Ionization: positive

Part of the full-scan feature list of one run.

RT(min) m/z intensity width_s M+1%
11.25 633.187 1.6e1 4 -
11.25 558.164 2.0e1 10 -
11.25 201.005 1.7e1 4 -
11.26 117.957 1.1e1 3 -
11.27 154.992 4.1e1 6 -
11.27 291.188 1.4e1 6 -
11.27 144.986 1.0e1 5 -
11.28 505.251 4.0e1 8 -
11.28 169.977 1.7e1 8 -
11.29 156.989 1.3e1 5 -
11.30 140.990 2.5e1 7 -
11.31 505.257 4.2e1 5 24
11.31 101.503 1.0e1 7 -
11.31 469.230 4.4e1 9 -
11.31 115.968 3.2e1 5 -
11.32 488.248 2.7e1 4 -
11.32 561.178 1.6e1 5 -
11.32 163.989 1.5e1 6 -
11.32 171.985 1.0e1 3 -
11.33 186.960 3.9e1 9 -
11.33 159.962 1.3e1 6 -
11.33 100.011 1.2e1 7 -
11.34 580.271 2.0e1 4 -
11.34 111.982 1.8e1 10 -
11.36 114.968 1.1e1 3 -
11.36 139.986 5.4e1 6 -
11.36 579.278 4.3e1 9 -
11.36 241.879 3.4e1 4 -
11.36 165.985 1.7e1 7 -
11.36 452.236 1.5e1 5 -
11.38 186.964 3.9e1 4 -
11.38 101.067 1.1e1 8 -
11.38 470.233 1.0e1 4 -
11.38 169.980 9.8e0 4 -
11.40 113.014 2.1e1 17 -
11.41 336.263 1.9e1 5 -
11.42 580.293 2.1e1 8 -
11.42 497.301 1.4e1 5 -
11.42 559.159 1.4e1 6 -
11.42 489.258 9.1e0 5 -
